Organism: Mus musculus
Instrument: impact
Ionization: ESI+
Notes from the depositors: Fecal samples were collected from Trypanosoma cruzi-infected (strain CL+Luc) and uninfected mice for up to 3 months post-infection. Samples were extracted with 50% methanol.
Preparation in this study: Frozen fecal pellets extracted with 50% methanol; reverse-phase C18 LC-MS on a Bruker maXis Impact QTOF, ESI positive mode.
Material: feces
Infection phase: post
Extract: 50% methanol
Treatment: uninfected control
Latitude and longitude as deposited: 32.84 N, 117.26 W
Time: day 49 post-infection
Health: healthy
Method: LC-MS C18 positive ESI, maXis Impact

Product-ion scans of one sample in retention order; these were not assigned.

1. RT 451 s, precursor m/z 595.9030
low (<10%): 81.0370, 103.0445, 123.0423, 157.1102, 361.1839, 371.2380, 419.2263, 463.2849, 535.3015, 569.3839, 593.3926
mid (10-30%): 175.1380, 233.1771, 313.2037, 457.3271, 563.3808, 569.8806, 594.3408
high (>30%): 117.0957, 131.0748, 562.3713, 562.8754

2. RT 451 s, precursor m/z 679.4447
low (<10%): 115.0807, 117.0967, 157.1058, 157.1229, 175.1359, 233.1787, 261.2253, 279.2385, 280.2405, 281.2422, 297.2454, 298.2440, 313.1970, 331.2137, 407.2313, 581.3548, 639.4067, 675.9142, 676.4350, 676.9032, 677.4205
high (>30%): 679.4454

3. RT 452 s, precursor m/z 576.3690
low (<10%): 87.0507, 103.0811, 108.0908, 117.0953, 131.0756, 175.1363, 176.1409, 233.1771, 255.1583, 317.1631, 375.1978, 389.2564, 487.3195, 540.8623, 541.3575, 547.3732, 547.8711, 548.3702, 573.3682, 574.3664
mid (10-30%): 540.3582
high (>30%): 576.3693

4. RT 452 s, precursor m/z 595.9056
mid (10-30%): 103.0437, 103.0810, 136.0481, 157.1296, 176.1404, 205.1068, 313.1990, 389.2539, 535.3047, 561.3639, 592.3861, 593.3615, 594.3511
high (>30%): 117.0961, 131.0750, 175.1386, 419.2328, 477.2667, 562.3726, 562.8745, 569.3810, 569.8798

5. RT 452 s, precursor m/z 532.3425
low (<10%): 103.0799, 117.0945, 131.0747, 230.1234, 371.2537, 389.2527, 497.3348, 497.8379, 505.3379
mid (10-30%): 496.8350
high (>30%): 496.3313, 532.3425

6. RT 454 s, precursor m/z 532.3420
low (<10%): 131.0754, 175.1378, 255.1611, 331.2153, 389.2490, 447.2933, 497.3314
mid (10-30%): 496.8352
high (>30%): 496.3335, 532.3427

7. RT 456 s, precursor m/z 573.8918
mid (10-30%): 103.0435, 115.0795, 121.1075, 157.1282, 216.1015, 253.2199, 540.8474, 549.3370, 570.8854, 571.3929
high (>30%): 99.0869, 117.0958, 175.1383, 217.1998, 313.2008, 317.1625, 375.2040, 433.2414, 491.2896, 540.3601, 547.3672, 547.8687

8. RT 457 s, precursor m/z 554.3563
low (<10%): 87.0511, 117.0971, 121.1070, 131.0732, 145.0886, 157.1264, 175.1381, 230.1227, 233.1778, 313.2069, 331.1663, 331.2116, 389.2156, 429.2832, 507.3386, 518.3470, 518.8447, 519.3572, 525.3587, 525.8566, 526.3580
high (>30%): 554.3553

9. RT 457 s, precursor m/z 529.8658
low (<10%): 115.0811, 117.0952, 131.0742, 133.0866, 175.1383, 233.1808, 389.2556, 462.2851, 487.3236
mid (10-30%): 497.3377
high (>30%): 496.3305, 496.8317

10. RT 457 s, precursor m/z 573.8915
mid (10-30%): 125.1020
high (>30%): 117.0947, 133.0921, 147.1212, 157.1265, 175.1366, 217.1989, 233.1767, 235.2094, 253.2193, 317.1582, 375.2084, 433.2407, 491.2876, 540.3544, 540.8612, 547.3695, 547.8753, 549.3257, 570.3851, 571.4030, 572.3365

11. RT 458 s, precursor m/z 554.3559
low (<10%): 117.0963, 131.0761, 133.1026, 145.0875, 175.1399, 233.1753, 313.2741, 331.1733, 389.2216, 390.2522, 429.2753, 447.2597, 496.3474, 505.2997, 518.3414, 518.8437, 519.3535, 525.3546, 525.8562, 526.3567, 551.3719
high (>30%): 554.3554

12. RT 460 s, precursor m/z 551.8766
mid (10-30%): 115.0785, 115.9667, 117.0604, 131.0772, 157.1106, 173.1391, 233.1835, 252.1331, 291.2216, 331.1766, 518.8471, 550.3258
high (>30%): 117.0949, 313.2032, 389.2147, 389.2511, 447.2594, 447.3003, 505.2975, 525.3516, 525.8606

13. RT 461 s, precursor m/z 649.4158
low (<10%): 103.0812, 117.0959, 175.1369, 291.2203, 336.2668, 371.2402, 403.2346, 614.4103, 614.9039, 646.4233, 646.4877, 647.3678, 647.4066, 647.4485
mid (10-30%): 131.0759, 335.2587, 613.4066, 613.9066
high (>30%): 649.4163

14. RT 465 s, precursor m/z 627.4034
low (<10%): 103.0444, 117.0959, 131.0750, 175.1384, 186.1275, 233.1784, 291.2185, 313.2028, 317.1812, 331.2131, 335.1888, 361.1870, 389.2498, 419.2290, 477.2685, 487.3270, 535.3122, 591.3905, 591.8879, 593.3557, 598.4019
high (>30%): 627.4033

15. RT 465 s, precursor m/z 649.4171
low (<10%): 99.0886, 103.0448, 117.0956, 131.0755, 175.1379, 233.1789, 313.1957, 335.2560, 336.2627, 347.1693, 389.2537, 405.2057, 447.2972, 463.2487, 521.3008, 579.3350, 613.4017, 620.4144, 620.9089, 646.4779, 647.4357
high (>30%): 649.4166

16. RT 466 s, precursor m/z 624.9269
low (<10%): 99.0839, 115.0819, 536.3125
mid (10-30%): 103.0437, 131.0737, 147.0704, 175.1382, 186.1282, 233.1784, 313.2033, 361.1866, 419.2283, 477.2677, 535.3067, 540.0057, 591.3922, 598.4019, 598.9046, 621.4169, 623.0378
high (>30%): 117.0966, 622.0345

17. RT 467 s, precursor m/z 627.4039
low (<10%): 87.0502, 103.0435, 117.0965, 157.1111, 175.1365, 186.1292, 233.1755, 303.1501, 313.2040, 331.2181, 361.1844, 389.2559, 419.2292, 447.2933, 477.2683, 535.3095, 536.3110, 591.3931, 593.3556, 598.3953, 598.9027
high (>30%): 627.4035

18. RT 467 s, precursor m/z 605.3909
low (<10%): 87.0487, 99.0840, 103.0443, 117.0959, 157.1075, 157.1269, 165.0960, 175.1370, 313.2038, 317.1588, 375.2010, 389.2491, 433.2444, 491.2826, 547.7014, 569.3793, 569.8832, 576.3938, 576.8907, 602.3749, 603.4120
high (>30%): 605.3906

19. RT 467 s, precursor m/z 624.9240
mid (10-30%): 99.0838, 131.0772, 147.0680, 157.1267, 233.1800, 361.1784, 419.2275, 477.2703, 535.3115, 540.0062, 591.8915, 593.3489, 598.9051, 621.9208, 623.0325, 623.3701
high (>30%): 103.0440, 117.0960, 175.1370, 598.4000, 621.4224, 622.0305

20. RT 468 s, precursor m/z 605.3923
low (<10%): 99.0863, 103.0453, 117.0965, 131.0761, 165.0959, 175.1395, 313.2031, 317.1671, 331.2146, 371.2458, 375.2025, 389.2544, 431.3904, 433.2453, 491.2774, 549.3265, 569.3798, 576.3914, 576.8867, 602.3815, 603.4115
high (>30%): 605.3906

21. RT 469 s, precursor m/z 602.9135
mid (10-30%): 99.0868, 115.0817, 161.0860, 313.2035, 317.1650, 433.2476, 447.2940, 492.2883, 547.3663, 550.3326, 599.4034
high (>30%): 103.0443, 117.0965, 165.0952, 175.1375, 186.1270, 233.1806, 375.2030, 491.2809, 549.3289, 576.3906, 576.8907

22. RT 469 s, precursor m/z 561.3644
low (<10%): 103.0806, 117.0967, 131.0747, 389.2546, 519.3071, 525.2900, 526.3539, 526.8588, 558.0271, 558.3611, 558.6976, 559.3489
mid (10-30%): 525.8534
high (>30%): 525.3529, 561.3651

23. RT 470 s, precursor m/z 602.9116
mid (10-30%): 99.0849, 109.1063, 157.1262, 161.1379, 233.1747, 314.2090, 434.2435, 491.2730, 576.8841, 599.4121
high (>30%): 103.0439, 117.0966, 165.0944, 175.1414, 375.2009, 389.2501, 433.2423, 549.3278, 569.3730, 576.3885, 601.3685

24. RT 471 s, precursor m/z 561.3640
low (<10%): 87.0499, 99.0869, 117.0954, 131.0739, 157.1291, 175.1360, 403.2304, 526.3646, 526.8528, 558.6955, 559.0232, 559.3699
mid (10-30%): 525.8508, 558.0264, 558.3605
high (>30%): 525.3522, 561.3639

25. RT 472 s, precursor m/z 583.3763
low (<10%): 115.0791, 117.0598, 117.0964, 118.1023, 145.0914, 147.1192, 157.1244, 175.1357, 233.1799, 291.2214, 313.2039, 331.1785, 331.2147, 389.2167, 447.2545, 505.3010, 547.3620, 554.3755, 554.8793, 555.3752, 563.3437
high (>30%): 583.3763

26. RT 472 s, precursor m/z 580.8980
mid (10-30%): 145.0885, 175.1385, 233.1786, 255.1622, 313.1981, 331.1808, 339.2966, 371.2071, 371.2437, 389.2539, 506.3016, 543.3364, 555.8692, 563.3403, 577.8750
high (>30%): 117.0600, 117.0968, 389.2173, 447.2606, 505.2943, 554.3729, 554.8736

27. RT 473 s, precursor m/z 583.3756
low (<10%): 81.0366, 99.0863, 115.0802, 117.0596, 117.0972, 131.0748, 145.0923, 175.1375, 186.1078, 233.1832, 313.2015, 331.1749, 389.2144, 389.2504, 447.2567, 505.3063, 554.3713, 554.8782, 555.3721, 563.3459, 564.3500
high (>30%): 583.3777

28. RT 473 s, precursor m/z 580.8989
mid (10-30%): 87.0508, 145.0937, 175.1024, 545.8754, 547.8548, 558.0172, 577.8823
high (>30%): 117.0603, 117.0957, 157.1298, 175.1367, 233.1780, 313.1984, 331.1756, 389.2185, 447.2617, 505.3031, 554.3773, 554.8726, 563.3299, 577.3959, 579.3619

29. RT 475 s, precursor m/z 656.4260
low (<10%): 87.0507, 103.0822, 115.0795, 117.0953, 131.0746, 175.1358, 291.2176, 331.2143, 389.2628, 535.3028, 596.0612, 620.4098, 620.9203, 621.3994, 627.4340, 627.9171, 654.4598
high (>30%): 656.4236

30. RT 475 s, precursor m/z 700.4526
low (<10%): 99.0852, 103.0450, 115.0785, 117.0966, 131.0758, 133.0893, 157.1049, 175.1377, 186.1271, 233.1779, 313.1999, 333.1561, 371.2402, 389.2514, 391.1990, 449.2404, 507.2786, 623.3607, 664.4360, 671.4481, 681.4037
high (>30%): 700.4507

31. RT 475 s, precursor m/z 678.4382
low (<10%): 99.0857, 103.0441, 115.0779, 117.0973, 131.0752, 157.1081, 157.1274, 175.1390, 186.1277, 233.1766, 347.1721, 389.2512, 405.2149, 579.3376, 637.3761, 642.4277, 642.9249, 649.4482, 661.4592, 675.4367, 676.4153
high (>30%): 678.4373

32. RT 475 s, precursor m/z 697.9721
mid (10-30%): 99.0857, 115.0808, 131.0764, 157.1095, 157.1265, 291.2197, 313.2044, 333.1495, 565.3214, 619.3979, 671.4553, 671.9516, 681.4003, 693.9664
high (>30%): 117.0956, 175.1362, 233.1785, 389.2541, 623.3622, 694.4631, 694.9700, 695.4824

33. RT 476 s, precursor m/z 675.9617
mid (10-30%): 99.0861, 103.0465, 103.0803, 133.0900, 157.1106, 157.1277, 193.1162, 234.1802, 389.2487, 521.2949, 579.3339, 642.9270, 649.9441, 672.4363, 674.4126
high (>30%): 87.0495, 117.0971, 131.0748, 175.1378, 233.1793, 405.2096, 642.4121

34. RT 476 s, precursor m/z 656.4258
low (<10%): 81.0386, 87.0499, 103.0433, 117.0971, 131.0757, 157.1229, 175.1377, 233.1781, 313.2000, 331.2133, 361.1873, 389.2542, 419.2259, 535.3154, 596.3990, 620.4119, 620.9110, 621.4218, 627.4154, 627.9267, 651.3881
high (>30%): 656.4234

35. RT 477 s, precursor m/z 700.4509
low (<10%): 87.0482, 115.0818, 117.0962, 157.1114, 157.1313, 158.0790, 175.1367, 233.1788, 235.1222, 331.2132, 371.2501, 389.2498, 391.1964, 447.2938, 449.2393, 507.2804, 565.3197, 623.3650, 671.4531, 681.4083, 698.9332
high (>30%): 700.4514

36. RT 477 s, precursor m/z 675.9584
mid (10-30%): 103.0440, 108.0891, 131.0755, 157.1077, 157.1268, 186.1297, 291.2222, 389.2568, 447.2836, 521.2975, 638.3811, 642.4332, 649.4357
high (>30%): 117.0964, 175.1374, 233.1797, 405.2135, 463.2545, 579.3391, 649.9353, 672.4532, 672.9541

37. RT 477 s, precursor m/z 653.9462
mid (10-30%): 87.0475, 99.0849, 157.1089, 157.1251, 205.1110, 419.2265, 447.2957, 535.3143, 650.4243, 652.3984
high (>30%): 103.0437, 115.0813, 117.0960, 175.1374, 186.1286, 233.1781, 477.2675, 593.3541, 620.4149, 627.4223, 627.9250, 651.3978

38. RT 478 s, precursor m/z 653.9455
mid (10-30%): 99.0856, 147.0725, 157.1274, 233.1792, 361.1855, 447.2954, 477.2766
high (>30%): 103.0435, 117.0964, 157.1079, 175.1375, 186.1291, 313.2003, 331.2111, 419.2246, 535.3121, 593.3519, 594.3555, 627.4262, 627.9229, 650.4395, 651.4012

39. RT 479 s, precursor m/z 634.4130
low (<10%): 103.0442, 115.0818, 117.0965, 157.1083, 175.1385, 233.1790, 255.1629, 313.2029, 375.2006, 389.2542, 433.2436, 447.2959, 491.2830, 492.2917, 549.3285, 598.3943, 598.9070, 605.4089, 605.9118, 607.3671, 631.4559
high (>30%): 634.4116

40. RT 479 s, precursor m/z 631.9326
mid (10-30%): 87.0511, 99.0863, 108.0924, 115.0796, 157.1276, 313.2009, 317.1598, 375.2046, 389.2588, 447.2957, 549.3271
high (>30%): 103.0449, 117.0964, 175.1391, 233.1792, 433.2453, 491.2772, 598.4025, 605.4097, 605.9114, 607.3730, 630.3834

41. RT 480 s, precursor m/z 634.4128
low (<10%): 87.0509, 99.0853, 103.0447, 117.0958, 157.1252, 161.0867, 175.1372, 233.1803, 313.2034, 317.1575, 331.2147, 375.2024, 389.2522, 433.2453, 491.2836, 598.4026, 598.8999, 605.4091, 605.9086, 606.4083, 607.3649
high (>30%): 634.4111

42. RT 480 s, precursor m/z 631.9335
mid (10-30%): 99.0865, 447.2955, 598.9018, 608.3668
high (>30%): 103.0460, 108.0909, 115.0800, 117.0969, 131.0760, 157.1237, 161.0871, 175.1378, 233.1782, 313.2018, 375.2035, 389.2487, 433.2393, 491.2823, 549.3244, 605.4039, 605.9086, 607.3643

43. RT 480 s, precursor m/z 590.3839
low (<10%): 117.0962, 131.0749, 157.1121, 175.1379, 230.1195, 313.2025, 331.2163, 343.1773, 345.1878, 371.2443, 389.2481, 447.2899, 505.3412, 532.6869, 555.8754, 577.3495, 587.3647, 588.3740
mid (10-30%): 554.8758, 555.3774
high (>30%): 554.3749, 590.3846

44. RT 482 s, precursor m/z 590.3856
low (<10%): 109.1066, 117.0941, 131.0744, 133.0905, 175.1393, 233.1804, 277.2202, 291.2346, 344.1743, 371.2397, 389.2704, 403.2324, 411.3704, 447.2956, 532.6890, 555.3797, 555.8812, 587.4020, 588.3915
high (>30%): 554.3741, 554.8775, 590.3847

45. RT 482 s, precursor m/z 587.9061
low (<10%): 87.0508, 103.0802, 108.0914, 210.1221, 233.1786, 371.2390, 385.2263, 389.2539, 403.2391, 447.2906, 532.6874, 533.0163, 569.3214
mid (10-30%): 133.0963, 175.1383, 505.3360, 555.3837, 586.3645
high (>30%): 117.0971, 131.0735, 554.3740, 554.8767

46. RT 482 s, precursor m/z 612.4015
low (<10%): 87.0503, 99.0873, 108.0905, 117.0605, 117.0965, 131.0752, 175.1345, 177.1198, 233.1765, 313.2010, 389.2162, 389.2535, 447.2713, 505.2987, 552.0305, 552.7025, 576.3848, 583.3921, 583.9012
high (>30%): 612.3984

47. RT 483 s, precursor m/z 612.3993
low (<10%): 81.0772, 87.0485, 117.0968, 157.1053, 175.1356, 233.1447, 233.1773, 279.2336, 291.2191, 313.2061, 331.1795, 331.2136, 389.2118, 389.2506, 447.2622, 505.2996, 563.3373, 576.3867, 583.3915, 583.8976, 584.4127
high (>30%): 612.3985

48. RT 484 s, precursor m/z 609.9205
mid (10-30%): 117.0585, 131.0749, 184.0758, 186.1260, 233.1723, 273.1324, 331.1708, 396.2247, 547.6970, 563.3410, 606.4088, 606.7288, 606.9103, 607.0557
high (>30%): 117.0958, 157.1285, 175.1379, 389.2187, 447.2694, 505.3001, 583.3970, 583.8951

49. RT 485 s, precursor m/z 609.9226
mid (10-30%): 157.1104, 223.1391, 233.1782, 325.2173, 331.1810, 331.2166, 552.0320, 564.3408, 606.7335, 607.0508
high (>30%): 117.0587, 117.0969, 175.1378, 389.2153, 389.2550, 447.2591, 505.2999, 563.3406, 583.3947, 583.8958, 584.3965, 606.4136

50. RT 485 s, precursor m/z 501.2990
low (<10%): 263.0953, 280.0937, 294.2854, 472.3111
high (>30%): 279.0902, 499.3429, 501.3003

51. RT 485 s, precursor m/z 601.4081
low (<10%): 115.0797, 117.0602, 175.1392, 233.1807, 294.1183, 320.2021, 355.2195, 447.2605, 505.3020, 506.2947, 563.3450, 564.3641, 597.8754, 599.3896
mid (10-30%): 117.0961, 319.1957, 325.2143, 338.2115, 389.2150, 598.3835, 599.4311
high (>30%): 337.2092

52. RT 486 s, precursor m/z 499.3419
low (<10%): 177.0911, 189.1322, 219.0738, 263.1081, 279.0908, 472.3079, 481.3365, 496.3314, 497.2437, 497.3233
mid (10-30%): 497.3614
high (>30%): 499.3416

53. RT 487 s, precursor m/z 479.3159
low (<10%): 81.0762, 99.0870, 109.1044, 135.1229, 149.1040, 150.1055, 163.1136, 179.1096, 187.0789, 187.1490, 191.1045, 198.0864, 251.0559, 257.0841, 395.2923, 441.3394
mid (10-30%): 197.0858, 205.1295, 477.3019
high (>30%): 165.0950, 479.3147

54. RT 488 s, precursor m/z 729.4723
low (<10%): 87.0497, 99.0863, 103.0447, 117.0964, 131.0756, 133.0923, 157.1069, 157.1286, 175.1372, 186.1294, 233.1798, 313.2000, 331.2155, 389.2556, 391.1928, 447.2974, 505.3329, 507.2836, 565.3239, 623.3649, 681.4085
high (>30%): 729.4720

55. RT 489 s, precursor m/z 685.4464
low (<10%): 99.0866, 103.0449, 117.0956, 157.1090, 175.1369, 186.1287, 233.1793, 331.2108, 361.1861, 371.2413, 389.2506, 419.2286, 447.2976, 477.2675, 505.3377, 535.3082, 593.3485, 594.3553, 651.3984, 656.4429, 656.9424
high (>30%): 685.4456

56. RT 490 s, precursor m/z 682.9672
mid (10-30%): 99.0848, 115.0812, 147.0681, 157.1064, 205.1129, 255.1606, 420.2302, 535.3163
high (>30%): 103.0437, 117.0959, 157.1281, 175.1375, 233.1786, 361.1833, 389.2536, 419.2297, 447.2986, 477.2698, 593.3572, 651.3978, 656.4395, 679.4632

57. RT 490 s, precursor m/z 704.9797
mid (10-30%): 81.0361, 99.0860, 505.3338, 703.4679
high (>30%): 103.0440, 115.0808, 117.0960, 157.1075, 175.1371, 186.1282, 233.1788, 347.1713, 389.2566, 405.2094, 447.2964, 463.2522, 521.2936, 637.3782, 678.9561, 695.4196, 701.4697, 701.9708

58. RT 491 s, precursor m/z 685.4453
low (<10%): 99.0867, 103.0448, 108.0922, 115.0792, 117.0959, 157.1068, 175.1374, 186.1289, 233.1776, 313.1995, 361.1879, 371.2461, 389.2530, 419.2241, 447.2945, 477.2724, 505.3371, 535.3102, 593.3464, 651.3947, 656.4433
high (>30%): 685.4455

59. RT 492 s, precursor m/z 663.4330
low (<10%): 103.0432, 108.0927, 115.0808, 117.0965, 157.1071, 157.1277, 161.0857, 175.1376, 186.1275, 233.1771, 371.2441, 375.2017, 389.2502, 433.2430, 447.2984, 491.2811, 549.3307, 607.3718, 634.4282, 634.9352, 661.4561
high (>30%): 663.4320

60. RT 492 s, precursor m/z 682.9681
mid (10-30%): 103.0441, 108.0905, 157.1080, 157.1263, 186.1280, 233.1799, 313.2024, 389.2514, 477.2648, 656.4437, 656.9482, 679.9556, 680.4629
high (>30%): 117.0967, 175.1366, 361.1889, 401.3455, 419.2275, 535.3073, 593.3538, 651.4020, 679.4568

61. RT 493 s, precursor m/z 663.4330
low (<10%): 103.0442, 117.0965, 157.1074, 175.1393, 186.1286, 233.1764, 313.1994, 331.2080, 375.1991, 376.2037, 389.2516, 433.2445, 447.2965, 491.2880, 505.3328, 549.3223, 607.3726, 634.4242, 638.4929, 638.9958, 661.4644
high (>30%): 663.4316

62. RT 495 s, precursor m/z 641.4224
low (<10%): 99.0857, 108.0883, 117.0602, 117.0959, 157.1206, 175.1352, 186.1237, 233.1803, 331.2076, 371.2447, 389.2147, 389.2515, 447.2596, 505.3034, 563.3513, 581.3837, 581.7177, 612.4222, 612.9102, 613.4270, 621.3858
high (>30%): 641.4185

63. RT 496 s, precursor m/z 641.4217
low (<10%): 89.0667, 115.0805, 117.0592, 117.0960, 157.1082, 175.1363, 186.1272, 233.1781, 255.1616, 313.1728, 313.2024, 331.1806, 331.2041, 389.2248, 389.2546, 447.2639, 505.3201, 563.3383, 612.4149, 612.9143, 621.3867
high (>30%): 641.4198
